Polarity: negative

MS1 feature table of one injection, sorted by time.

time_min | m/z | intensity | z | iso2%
12.97 | 270.865 | 7.1e0 | - | -
12.97 | 190.889 | 4.8e0 | - | -
12.99 | 312.174 | 9.1e0 | - | -
13.01 | 198.890 | 5.1e0 | - | -
13.04 | 144.892 | 2.2e1 | - | -
13.08 | 156.892 | 1.7e1 | - | -
13.08 | 102.936 | 1.5e1 | - | -
13.08 | 176.862 | 1.2e1 | - | -
13.08 | 199.854 | 1.2e1 | - | -
13.08 | 118.922 | 1.0e1 | - | -
13.08 | 202.894 | 8.2e0 | - | -
13.08 | 244.853 | 4.1e0 | - | -
13.08 | 182.985 | 3.0e0 | - | -
13.09 | 146.896 | 2.1e1 | - | -
13.11 | 186.935 | 5.4e0 | - | -
13.13 | 134.891 | 9.1e0 | - | -
13.14 | 571.288 | 7.1e0 | - | -
13.16 | 158.894 | 1.7e1 | - | -
13.16 | 201.890 | 6.2e0 | - | -
13.18 | 136.892 | 8.8e0 | - | -
13.18 | 145.897 | 5.1e0 | - | -
13.20 | 198.895 | 9.1e0 | - | -
13.21 | 201.897 | 1.0e1 | - | -
13.23 | 114.937 | 8.1e0 | - | -
13.25 | 156.896 | 1.9e1 | - | -
13.25 | 637.147 | 6.6e0 | - | -
13.25 | 167.975 | 5.1e0 | - | -
13.25 | 101.943 | 4.6e0 | - | -
13.26 | 353.197 | 5.3e0 | - | -
13.31 | 134.894 | 1.3e1 | - | -
13.31 | 202.895 | 9.1e0 | - | -
13.33 | 101.966 | 1.1e1 | - | -
13.33 | 167.875 | 7.1e0 | - | -
13.33 | 123.903 | 6.1e0 | - | -
13.33 | 169.872 | 6.1e0 | - | -
13.37 | 174.864 | 1.3e1 | - | -
13.40 | 127.927 | 7.1e0 | - | -
13.40 | 174.898 | 6.8e0 | - | -
13.42 | 174.864 | 1.3e1 | - | -
13.42 | 118.929 | 1.2e1 | - | -
13.47 | 713.198 | 1.1e1 | - | -
13.47 | 145.897 | 1.0e1 | - | -
13.47 | 102.967 | 5.1e0 | - | -
13.48 | 140.900 | 1.1e1 | - | -
13.48 | 293.182 | 7.1e0 | - | -
13.50 | 102.933 | 1.3e1 | - | -
13.50 | 118.925 | 1.0e1 | - | -
13.50 | 136.894 | 7.1e0 | - | -
13.52 | 101.969 | 8.1e0 | - | -
13.54 | 137.010 | 1.4e1 | - | -
13.54 | 310.176 | 1.1e1 | - | -
13.54 | 202.895 | 8.2e0 | - | -
13.55 | 174.868 | 1.8e1 | - | -
13.55 | 181.897 | 4.1e0 | - | -
13.57 | 112.985 | 1.9e1 | - | -
13.57 | 242.861 | 1.5e1 | - | -
13.57 | 169.877 | 7.7e0 | - | -
13.57 | 637.149 | 6.1e0 | - | -
13.60 | 265.148 | 6.1e0 | - | -
13.62 | 117.930 | 1.5e1 | - | -
13.62 | 102.961 | 5.1e0 | - | -
13.64 | 158.894 | 1.8e1 | - | -
13.64 | 199.849 | 7.1e0 | - | -
13.65 | 104.931 | 6.6e0 | - | -
13.65 | 125.899 | 3.9e0 | - | -
13.67 | 198.892 | 7.7e0 | - | -
13.67 | 114.933 | 7.1e0 | - | -
13.69 | 148.901 | 1.3e1 | - | -
13.69 | 174.864 | 1.1e1 | - | -
13.69 | 102.935 | 1.1e1 | - | -
13.69 | 136.890 | 9.1e0 | - | -
13.69 | 225.009 | 8.1e0 | - | -
13.69 | 154.949 | 7.1e0 | - | -
13.71 | 156.893 | 2.1e1 | - | -
13.71 | 125.927 | 7.1e0 | - | -
13.71 | 123.898 | 5.1e0 | - | -
13.72 | 142.886 | 2.1e1 | - | -
13.72 | 118.927 | 1.4e1 | - | -
13.72 | 713.185 | 9.1e0 | - | -
13.74 | 485.286 | 2.3e1 | - | -
13.74 | 178.847 | 1.3e1 | - | -
13.74 | 246.852 | 8.1e0 | - | -
13.76 | 311.170 | 2.1e1 | - | -
13.76 | 144.886 | 1.9e1 | - | -
13.76 | 140.899 | 1.0e1 | - | -
13.76 | 381.227 | 9.1e0 | - | -
13.79 | 164.895 | 2.1e1 | - | -
13.79 | 112.988 | 1.1e1 | - | -
13.79 | 144.914 | 1.1e1 | - | -
13.79 | 101.967 | 8.1e0 | - | -
13.79 | 325.182 | 7.1e0 | - | -
13.79 | 113.924 | 6.1e0 | - | -
13.81 | 199.846 | 1.1e1 | - | -
13.81 | 293.181 | 5.1e0 | - | -
13.82 | 145.892 | 1.1e1 | - | -
13.84 | 145.899 | 6.1e0 | - | -
13.86 | 134.895 | 1.2e1 | - | -
13.88 | 160.892 | 2.6e1 | - | -
13.88 | 161.892 | 1.9e1 | - | -
13.88 | 353.200 | 1.0e1 | - | -
13.88 | 738.539 | 4.1e0 | - | -
13.89 | 142.888 | 1.2e1 | - | -
13.89 | 102.931 | 8.0e0 | - | -
13.91 | 123.906 | 9.1e0 | - | -
13.93 | 244.862 | 1.0e1 | - | -
13.94 | 125.930 | 9.1e0 | - | -
13.94 | 245.815 | 5.1e0 | - | -
13.94 | 104.926 | 4.1e0 | - | -
13.96 | 925.220 | 7.4e0 | - | -
13.96 | 653.268 | 7.1e0 | - | -
13.96 | 187.895 | 5.1e0 | - | -
13.98 | 325.177 | 8.2e0 | - | -
13.98 | 123.900 | 6.1e0 | - | -
13.98 | 256.825 | 4.7e0 | - | -
13.99 | 112.987 | 2.1e1 | - | -
13.99 | 562.042 | 1.9e1 | - | -
13.99 | 146.895 | 1.4e1 | - | -
13.99 | 125.897 | 4.1e0 | - | -
14.01 | 561.044 | 2.4e1 | - | -
14.01 | 544.034 | 1.7e1 | - | -
14.01 | 164.892 | 1.6e1 | - | -
14.01 | 636.007 | 1.2e1 | - | -
14.01 | 149.007 | 1.0e1 | - | -
14.03 | 143.898 | 1.3e1 | - | -
14.03 | 262.812 | 9.1e0 | - | -
14.03 | 626.049 | 6.1e0 | - | -
14.05 | 117.928 | 2.1e1 | - | -
14.06 | 293.180 | 9.6e0 | - | -
14.08 | 159.893 | 2.1e1 | - | -
14.10 | 244.854 | 7.1e0 | - | -
14.10 | 137.009 | 6.1e0 | - | -
14.10 | 182.982 | 6.1e0 | - | -
14.11 | 140.898 | 1.0e1 | - | -
14.11 | 125.926 | 1.0e1 | - | -
14.11 | 198.896 | 1.0e1 | - | -
14.11 | 714.186 | 8.1e0 | - | -
14.13 | 142.886 | 1.6e1 | - | -
14.13 | 114.933 | 1.2e1 | - | -
14.13 | 140.903 | 6.1e0 | - | -
14.16 | 713.183 | 1.4e1 | - | -
14.20 | 653.250 | 1.1e1 | - | -
14.22 | 156.893 | 2.1e1 | - | -
14.22 | 143.900 | 1.1e1 | - | -
14.22 | 293.177 | 1.0e1 | - | -
14.22 | 148.901 | 7.1e0 | - | -
14.22 | 102.931 | 6.5e0 | - | -
14.22 | 190.881 | 6.1e0 | - | -
14.22 | 142.946 | 4.1e0 | - | -
14.25 | 101.931 | 8.1e0 | - | -
14.25 | 486.292 | 7.1e0 | - | -
14.25 | 240.872 | 6.1e0 | - | -
14.27 | 199.848 | 1.1e1 | - | -
14.27 | 201.892 | 8.1e0 | - | -
14.27 | 125.901 | 6.6e0 | - | -
14.27 | 127.932 | 5.7e0 | - | -
14.28 | 118.927 | 1.2e1 | - | -
14.30 | 144.921 | 8.1e0 | - | -
14.30 | 202.892 | 7.1e0 | - | -
14.32 | 637.145 | 1.1e1 | - | -
14.32 | 101.965 | 7.1e0 | - | -
14.32 | 958.465 | 4.1e0 | - | -
14.33 | 112.984 | 1.9e1 | - | -
14.33 | 713.169 | 1.3e1 | - | -
14.33 | 714.491 | 7.1e0 | - | -
14.35 | 104.928 | 3.0e0 | - | -
14.37 | 123.903 | 8.1e0 | - | -
14.37 | 271.221 | 5.1e0 | - | -
14.39 | 925.240 | 1.1e1 | - | -
14.40 | 653.266 | 2.4e1 | - | -
14.40 | 174.864 | 1.7e1 | - | -
14.40 | 161.891 | 1.6e1 | - | -
14.40 | 182.989 | 7.1e0 | - | -
14.42 | 102.967 | 5.1e0 | - | -
14.44 | 329.126 | 1.2e1 | - | -
14.44 | 244.857 | 8.7e0 | - | -
14.44 | 154.942 | 5.1e0 | - | -
14.45 | 125.928 | 8.1e0 | - | -
14.45 | 167.973 | 5.6e0 | - | -
14.47 | 140.900 | 1.5e1 | - | -
14.47 | 201.891 | 6.6e0 | - | -
14.47 | 171.888 | 5.1e0 | - | -
14.49 | 262.811 | 6.1e0 | - | -
14.50 | 145.974 | 1.0e1 | - | -
14.50 | 176.842 | 7.1e0 | - | -
14.52 | 169.877 | 9.1e0 | - | -
14.52 | 925.204 | 7.1e0 | - | -
14.52 | 238.864 | 5.1e0 | - | -
14.54 | 143.897 | 1.2e1 | - | -
14.54 | 102.936 | 1.1e1 | - | -
14.56 | 142.892 | 1.4e1 | - | -
14.56 | 178.841 | 1.1e1 | - | -
14.57 | 158.892 | 1.8e1 | - | -
14.57 | 161.894 | 1.6e1 | - | -
14.57 | 118.928 | 1.4e1 | - | -
14.57 | 144.925 | 1.1e1 | - | -
14.57 | 242.861 | 8.1e0 | - | -
14.57 | 190.889 | 7.1e0 | - | -
14.57 | 199.893 | 2.5e0 | - | -
14.61 | 159.891 | 1.6e1 | - | -
14.61 | 199.849 | 1.1e1 | - | -
14.64 | 122.969 | 2.4e1 | - | -
14.64 | 180.862 | 5.5e0 | - | -
14.66 | 160.891 | 1.9e1 | - | -
14.66 | 246.854 | 7.1e0 | - | -
14.69 | 158.897 | 1.8e1 | - | -
14.71 | 485.284 | 2.4e1 | - | -
14.71 | 178.848 | 2.2e1 | - | -
14.71 | 156.897 | 2.0e1 | - | -
14.71 | 134.896 | 1.8e1 | - | -
14.71 | 101.932 | 1.3e1 | - | -
14.71 | 238.870 | 1.0e1 | - | -
14.73 | 198.893 | 2.0e1 | - | -
14.73 | 713.181 | 1.8e1 | - | -
14.73 | 127.926 | 6.9e0 | - | -
14.76 | 262.821 | 2.0e1 | - | -
14.76 | 118.930 | 1.3e1 | - | -
14.79 | 198.897 | 2.0e1 | - | -
14.79 | 925.217 | 1.5e1 | - | -
14.79 | 714.197 | 1.0e1 | - | -
14.83 | 325.189 | 1.2e1 | - | -
14.83 | 167.878 | 1.1e1 | - | -
14.83 | 199.847 | 1.1e1 | - | -
14.84 | 158.936 | 8.1e0 | - | -
14.86 | 200.854 | 1.3e1 | - | -
14.88 | 160.933 | 2.0e1 | - | -
14.88 | 169.881 | 1.3e1 | - | -
14.88 | 244.870 | 8.1e0 | - | -
14.90 | 132.869 | 7.1e0 | - | -
14.91 | 293.179 | 1.6e1 | - | -
14.93 | 160.940 | 1.5e1 | - | -
14.95 | 114.935 | 1.7e1 | - | -
14.96 | 485.280 | 2.1e1 | - | -
14.96 | 134.892 | 1.5e1 | - | -
14.96 | 118.924 | 1.3e1 | - | -
14.96 | 180.840 | 1.2e1 | - | -
14.96 | 238.866 | 1.2e1 | - | -
15.00 | 142.890 | 2.5e1 | - | -
15.00 | 125.901 | 1.3e1 | - | -
15.00 | 256.820 | 1.3e1 | - | -
15.00 | 237.873 | 1.0e1 | - | -
15.00 | 234.867 | 1.0e1 | - | -
15.00 | 102.933 | 8.1e0 | - | -
15.01 | 262.813 | 1.9e1 | - | -
15.01 | 167.878 | 1.4e1 | - | -
15.01 | 265.147 | 1.1e1 | - | -
15.03 | 261.814 | 1.3e1 | - | -
15.03 | 234.819 | 8.1e0 | - | -
15.03 | 172.957 | 6.1e0 | - | -
15.05 | 325.183 | 2.4e1 | - | -
15.05 | 302.789 | 9.1e0 | - | -
15.08 | 158.939 | 1.2e1 | - | -
15.08 | 122.972 | 1.2e1 | - | -
15.08 | 145.898 | 1.1e1 | - | -
15.08 | 101.967 | 5.1e0 | - | -
15.10 | 176.852 | 1.6e1 | - | -
15.10 | 825.574 | 9.1e0 | - | -
15.10 | 122.966 | 7.9e0 | - | -
15.12 | 256.818 | 2.2e1 | - | -
15.12 | 182.989 | 6.1e0 | - | -
15.12 | 648.596 | 4.1e0 | - | -
15.13 | 262.819 | 2.2e1 | - | -
15.13 | 927.230 | 8.1e0 | - | -
15.13 | 322.743 | 6.4e0 | - | -
15.15 | 134.895 | 1.9e1 | - | -
15.15 | 242.868 | 1.5e1 | - | -
15.17 | 178.843 | 1.9e1 | - | -
15.17 | 148.902 | 1.5e1 | - | -
15.17 | 360.746 | 7.1e0 | - | -
15.18 | 169.880 | 1.9e1 | - | -
15.18 | 259.818 | 1.6e1 | - | -
15.20 | 158.892 | 2.6e1 | - | -
15.20 | 198.894 | 1.4e1 | - | -
15.22 | 118.928 | 1.8e1 | - | -
15.22 | 190.887 | 1.6e1 | - | -
15.22 | 101.929 | 1.0e1 | - | -
15.22 | 188.882 | 8.8e0 | - | -
15.27 | 234.876 | 1.2e1 | - | -
15.27 | 154.946 | 9.1e0 | - | -
15.27 | 244.861 | 6.1e0 | - | -
15.29 | 242.870 | 1.1e1 | - | -
15.29 | 453.402 | 1.0e1 | - | -
15.30 | 200.854 | 2.1e1 | - | -
15.30 | 144.881 | 1.6e1 | - | -
15.32 | 125.903 | 1.5e1 | - | -
15.32 | 258.815 | 1.2e1 | - | -
15.32 | 132.925 | 6.1e0 | - | -
15.34 | 143.899 | 2.4e1 | - | -
15.34 | 715.202 | 1.1e1 | - | -
15.35 | 178.842 | 2.4e1 | - | -
15.35 | 125.929 | 1.7e1 | - | -
15.35 | 262.815 | 1.6e1 | - | -
15.35 | 246.819 | 7.1e0 | - | -
15.37 | 261.819 | 1.3e1 | - | -
15.37 | 307.790 | 7.1e0 | - | -
15.41 | 258.820 | 1.6e1 | - | -
15.41 | 585.362 | 1.4e1 | - | -
15.41 | 242.855 | 1.2e1 | - | -
15.42 | 802.554 | 1.8e1 | 1 | -
15.42 | 140.902 | 1.8e1 | - | -
15.42 | 188.887 | 1.0e1 | - | -
15.44 | 136.893 | 9.6e0 | - | -
15.46 | 264.824 | 1.4e1 | - | -
15.47 | 485.271 | 2.0e1 | - | -
15.47 | 260.812 | 1.6e1 | - | -
15.47 | 190.888 | 1.4e1 | - | -
15.47 | 176.886 | 6.2e0 | - | -
15.49 | 145.900 | 1.7e1 | - | -
15.49 | 256.821 | 1.5e1 | - | -
15.49 | 174.863 | 9.1e0 | - | -
15.49 | 358.740 | 6.1e0 | - | -
15.51 | 234.871 | 1.2e1 | - | -
15.51 | 789.196 | 1.1e1 | - | -
15.52 | 927.227 | 1.6e1 | - | -
15.52 | 176.851 | 1.5e1 | - | -
15.52 | 715.167 | 9.1e0 | - | -
15.52 | 132.871 | 9.1e0 | - | -
15.54 | 114.936 | 2.4e1 | - | -
15.54 | 171.879 | 1.0e1 | - | -
15.56 | 184.887 | 9.1e0 | - | -
15.56 | 134.864 | 8.6e0 | - | -
15.56 | 122.970 | 6.1e0 | - | -
15.58 | 169.877 | 2.2e1 | - | -
15.58 | 182.986 | 1.1e1 | - | -
15.58 | 234.822 | 9.1e0 | - | -
15.59 | 146.899 | 2.4e1 | - | -
15.59 | 101.933 | 2.4e1 | - | -
15.59 | 200.856 | 2.3e1 | - | -
15.59 | 125.899 | 1.9e1 | - | -
15.59 | 214.834 | 1.6e1 | - | -
15.59 | 927.247 | 1.3e1 | - | -
15.61 | 714.180 | 2.2e1 | - | -
15.61 | 293.174 | 1.3e1 | - | -
15.61 | 125.928 | 1.3e1 | - | -
15.61 | 187.888 | 1.0e1 | - | -
15.61 | 304.773 | 8.1e0 | - | -
15.63 | 134.894 | 2.6e1 | - | -
15.63 | 715.514 | 8.1e0 | - | -
15.63 | 245.819 | 7.2e0 | - | -
15.64 | 175.885 | 8.0e0 | - | -
15.64 | 457.313 | 7.3e0 | - | -
15.66 | 262.819 | 1.5e1 | - | -
15.68 | 178.840 | 2.5e1 | - | -
15.68 | 802.568 | 1.7e1 | - | -
15.68 | 471.326 | 1.0e1 | - | -
15.69 | 637.151 | 2.0e1 | - | -
15.69 | 260.820 | 1.6e1 | - | -
15.69 | 182.990 | 1.2e1 | - | -
15.69 | 259.821 | 8.9e0 | - | -
15.71 | 148.900 | 1.3e1 | - | -
15.71 | 719.442 | 1.1e1 | - | -
15.71 | 811.192 | 8.1e0 | - | -
15.76 | 613.392 | 1.8e1 | - | -
15.76 | 255.230 | 1.6e1 | - | -
15.76 | 486.285 | 1.4e1 | - | -
15.78 | 136.894 | 1.3e1 | - | -
15.78 | 238.873 | 1.3e1 | - | -
15.78 | 184.889 | 6.1e0 | - | -
15.80 | 234.818 | 1.8e1 | - | -
15.80 | 144.924 | 1.0e1 | - | -
15.81 | 927.228 | 1.6e1 | - | -
15.87 | 826.575 | 8.1e0 | - | -
15.88 | 176.845 | 1.9e1 | - | -
15.88 | 167.876 | 1.6e1 | - | -
15.88 | 140.898 | 1.6e1 | - | -
15.88 | 638.157 | 7.1e0 | - | -
15.90 | 125.930 | 8.1e0 | - | -
15.92 | 236.818 | 1.1e1 | - | -
15.92 | 457.310 | 7.3e0 | - | -
15.95 | 176.845 | 1.9e1 | - | -
15.95 | 499.364 | 1.9e1 | - | -
15.95 | 637.152 | 1.3e1 | - | -
15.95 | 134.865 | 1.1e1 | - | -
15.95 | 280.781 | 6.0e0 | - | -
15.97 | 123.902 | 2.2e1 | - | -
15.97 | 114.936 | 1.9e1 | - | -
15.97 | 425.367 | 8.1e0 | - | -
15.97 | 312.726 | 4.2e0 | - | -
15.98 | 219.981 | 1.3e1 | - | -
15.98 | 182.854 | 4.5e0 | - | -
16.00 | 216.847 | 2.1e1 | - | -
16.00 | 145.903 | 1.2e1 | - | -
16.00 | 627.420 | 1.0e1 | - | -
16.02 | 715.190 | 1.5e1 | - | -
16.02 | 237.872 | 1.4e1 | - | -
16.02 | 136.893 | 1.0e1 | - | -
16.04 | 132.869 | 1.2e1 | - | -
16.04 | 125.927 | 1.2e1 | - | -
16.04 | 283.783 | 1.2e1 | - | -
16.05 | 259.815 | 1.4e1 | - | -
16.05 | 201.858 | 1.4e1 | - | -
16.07 | 135.898 | 8.1e0 | - | -
16.10 | 714.181 | 1.9e1 | - | -
16.10 | 132.924 | 1.3e1 | - | -
16.10 | 102.936 | 9.2e0 | - | -
16.10 | 641.441 | 8.1e0 | - | -
16.12 | 158.896 | 1.7e1 | - | -
16.12 | 518.958 | 5.1e0 | - | -
16.14 | 143.897 | 1.2e1 | - | -
16.15 | 158.892 | 1.7e1 | - | -
16.15 | 169.875 | 1.3e1 | - | -
